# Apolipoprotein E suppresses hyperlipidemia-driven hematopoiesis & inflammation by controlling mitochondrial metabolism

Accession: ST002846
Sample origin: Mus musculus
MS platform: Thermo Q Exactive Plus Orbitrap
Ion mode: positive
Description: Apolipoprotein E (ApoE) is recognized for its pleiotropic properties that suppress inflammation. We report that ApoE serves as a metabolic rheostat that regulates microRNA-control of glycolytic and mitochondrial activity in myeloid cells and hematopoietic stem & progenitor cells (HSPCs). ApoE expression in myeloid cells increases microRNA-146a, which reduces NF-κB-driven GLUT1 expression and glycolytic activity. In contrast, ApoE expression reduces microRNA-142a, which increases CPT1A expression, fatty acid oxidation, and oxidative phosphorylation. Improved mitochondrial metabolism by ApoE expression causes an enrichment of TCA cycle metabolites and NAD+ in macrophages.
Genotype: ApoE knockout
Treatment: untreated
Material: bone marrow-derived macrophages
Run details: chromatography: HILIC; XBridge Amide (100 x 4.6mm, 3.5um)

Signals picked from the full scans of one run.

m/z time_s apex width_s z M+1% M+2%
64.0218 654 5.0e5 26 - - -
854.9966 654 3.6e5 31 - - -
268.9530 654 3.2e5 13 - - -
608.9904 656 1.0e6 41 - - -
598.9900 656 4.2e5 29 - - -
573.9920 656 4.2e5 10 - - -
814.4974 656 4.1e5 11 - - -
790.9900 656 3.2e5 34 - - -
160.0345 656 1.8e5 34 - - -
351.2414 656 1.6e5 15 - - -
831.4912 658 5.7e5 13 - - -
187.0899 658 3.8e5 26 - - -
228.9832 658 3.3e5 139 - - -
690.9922 659 6.5e5 37 - - -
299.0092 659 2.8e5 36 - - -
187.0082 661 8.7e5 16 - - -
187.0236 661 4.9e5 8 - - -
268.8394 661 3.8e5 21 - - -
187.0117 661 3.7e5 38 - - -
104.9537 661 3.0e5 23 - - -
106.9715 661 1.7e5 11 - - -
186.9033 663 4.2e5 29 - - -
269.1620 663 3.2e5 20 - - -
274.0269 663 2.9e5 8 - - -
815.5225 664 7.3e5 11 - - -
733.5180 664 6.1e5 11 - - -
651.5162 666 9.8e5 13 - - -
870.0271 666 9.7e5 8 - - -
649.9913 666 8.3e5 37 - - -
774.5189 666 6.4e5 11 2 61 -
731.9937 666 6.1e5 31 - - -
866.9784 666 5.9e5 46 - - -
856.5225 666 5.5e5 15 - - -
813.9958 666 5.3e5 47 - - -
772.9944 666 5.1e5 26 - - -
485.9863 666 3.9e5 44 - - -
610.5146 666 3.6e5 13 - - -
255.0331 666 3.4e5 10 - - -
652.0171 666 3.3e5 11 - - -
691.4939 666 2.9e5 24 - - -
64.0282 666 2.2e5 21 - - -
233.0511 666 2.1e5 8 - - -
62.4866 666 1.3e5 10 - - -
78.0314 668 7.0e5 99 - - -
692.5171 668 5.1e5 11 2 65 -
404.2063 668 3.8e5 69 - - -
293.9626 668 2.0e5 15 - - -
433.0285 669 6.8e5 44 - - -
104.9802 669 4.0e5 29 - - -
556.9946 669 3.8e5 57 - - -
469.3281 669 3.7e5 90 - - -
186.9744 669 2.9e5 13 - - -
846.0240 669 2.8e5 11 - - -
784.9761 671 1.0e6 42 - - -
456.9654 671 8.6e5 51 - - -
516.9868 671 8.6e5 54 - - -
146.0134 671 6.3e5 42 - - -
596.9601 671 4.6e5 10 - - -
187.0149 671 3.4e5 15 - - -
609.4909 671 3.2e5 41 - - -
434.9842 671 2.8e5 26 - - -
858.9905 671 2.3e5 18 - - -
136.0482 671 1.8e5 26 - - -
187.0078 672 8.4e5 23 - - -
270.9775 672 6.0e5 46 - - -
667.9876 672 4.8e5 23 - - -
474.0060 672 4.7e5 37 - - -
64.0219 672 3.4e5 18 - - -
803.5204 672 2.6e5 13 - - -
266.9521 672 2.5e5 23 - - -
598.9902 672 2.4e5 15 - - -
544.9836 672 2.2e5 16 - - -
149.2512 672 1.8e5 11 - - -
104.9629 672 1.6e5 16 - - -
64.0187 674 4.7e5 13 - - -
187.0266 674 3.5e5 13 - - -
105.0315 674 3.5e5 13 - - -
432.9646 676 5.3e5 126 - - -
104.9979 676 4.1e5 20 - - -
367.9781 676 3.4e5 28 - - -
776.9880 676 3.0e5 21 - - -
409.1615 676 2.9e5 54 - - -
531.9844 676 2.8e5 10 - - -
574.9632 676 2.7e5 7 - - -
785.9790 676 2.4e5 13 - - -
84.6679 676 2.2e5 10 - - -
573.9917 676 2.1e5 10 - - -
146.0248 677 5.5e5 10 - - -
146.0134 677 5.2e5 26 - - -
285.9757 677 4.5e5 33 - - -
253.0250 677 3.0e5 7 - - -
268.8389 677 2.3e5 10 - - -
245.9577 677 1.8e5 15 - - -
638.9968 679 2.7e5 15 - - -
104.9534 679 2.7e5 16 - - -
368.9730 679 1.8e5 18 - - -
146.0271 679 1.6e5 13 - - -
774.0092 681 6.5e5 8 - - -
856.0117 681 5.5e5 8 - - -
282.9775 681 4.7e5 12 - - -
364.9809 681 3.0e5 8 - - -
644.5079 681 2.4e5 7 - - -
64.0218 681 1.2e5 13 - - -
219.0351 682 1.1e6 10 - - -
178.9926 682 1.0e6 13 - - -
200.9746 682 6.7e5 12 - - -
235.9672 682 3.3e5 13 - - -
379.9701 682 2.4e5 8 - - -
720.9994 682 2.4e5 8 - - -
529.9820 682 2.0e5 8 - - -
105.0473 682 1.7e5 10 - - -
705.0023 682 1.7e5 7 - - -
803.0003 682 1.2e5 10 - - -
148.0603 684 8.6e5 25 - - -
333.0278 684 8.4e5 7 - - -
355.0095 684 7.1e5 8 - - -
376.9913 684 6.2e5 7 - - -
458.9948 684 3.6e5 7 - - -
239.9828 684 3.4e5 12 - - -
257.9490 684 3.4e5 12 - - -
540.9978 684 3.0e5 7 - - -
321.9857 684 2.8e5 10 - - -
623.0002 684 2.7e5 7 - - -
339.9520 684 2.4e5 10 - - -
447.9784 684 1.9e5 10 - - -
421.9554 684 1.7e5 8 - - -
551.9639 684 1.6e5 8 - - -
88.0392 684 1.6e5 7 - - -
503.9580 684 1.5e5 8 - - -
461.0809 684 1.3e5 8 - - -
461.9736 684 1.1e5 10 - - -
193.9826 685 5.3e5 10 - - -
251.0325 685 3.2e5 140 - - -
215.9646 685 3.0e5 12 - - -
417.1171 685 2.7e5 10 - - -
439.0988 685 2.1e5 10 - - -
375.0977 685 1.7e5 15 - - -
178.0588 685 1.7e5 39 - - -
271.9673 685 1.3e5 10 - - -
259.9467 685 1.2e5 7 - - -
186.9688 685 1.0e5 15 - - -
261.9910 685 1.0e5 7 - - -
282.0437 685 8.8e4 15 - - -
387.9574 685 8.8e4 10 - - -
237.9641 685 8.6e4 10 - - -
289.0711 685 7.8e4 10 - - -
161.9928 687 1.6e5 54 - - -
422.0794 687 1.4e5 10 - - -
405.2098 687 1.3e5 125 - - -
411.0099 687 1.1e5 28 - - -
296.0506 687 7.9e4 7 - - -
393.2091 687 6.9e4 176 - - -
203.9775 687 6.7e4 23 - - -
310.1130 689 7.8e5 13 1 16 -
64.0177 689 4.5e5 27 - - -
332.0948 689 4.0e5 12 - - -
378.1155 689 4.0e5 12 - - -
288.0872 689 3.5e5 18 - - -
386.1235 689 3.3e5 15 1 22 -
354.0767 689 2.2e5 13 - - -
400.0975 689 2.0e5 12 - - -
330.0974 689 1.7e5 13 - - -
296.0653 689 1.5e5 15 - - -
331.0608 689 1.3e5 13 - - -
457.1608 689 1.1e5 13 - - -
344.1128 689 1.0e5 12 - - -
376.0587 689 1.0e5 10 - - -
302.1030 689 9.8e4 22 - - -
316.0819 689 9.7e4 8 - - -
287.0086 689 7.4e4 40 - - -
150.0138 689 7.4e4 23 - - -
582.2716 689 6.8e4 12 - - -
263.1005 689 6.6e4 12 - - -
327.9604 689 5.2e4 15 - - -
280.0919 690 5.7e5 17 - - -
359.1240 690 5.4e5 20 1 18 -
362.0948 690 2.1e5 17 - - -
162.0759 690 2.0e5 12 - - -
315.0869 690 1.9e5 17 - - -
402.0974 690 1.9e5 15 - - -
67.0418 690 1.7e5 49 - - -
252.1078 690 1.5e5 15 - - -
151.0841 690 9.4e4 12 - - -
246.0323 690 7.3e4 13 - - -
303.0871 690 6.1e4 10 - - -
273.0434 690 6.0e4 12 - - -
274.0900 690 5.5e4 17 - - -
106.9715 692 3.4e5 71 - - -
430.1613 692 1.9e5 17 - - -
147.9980 692 1.7e5 52 - - -
349.0741 692 1.4e5 13 - - -
222.0736 692 1.1e5 13 - - -
215.1003 692 7.0e4 10 - - -
281.0480 692 6.4e4 7 - - -
104.1071 694 2.0e5 49 - - -
334.1371 694 1.6e5 17 - - -
250.1779 694 1.0e5 22 - - -
304.0610 694 9.5e4 13 - - -
351.0185 694 7.9e4 15 - - -
209.0031 694 7.5e4 10 - - -
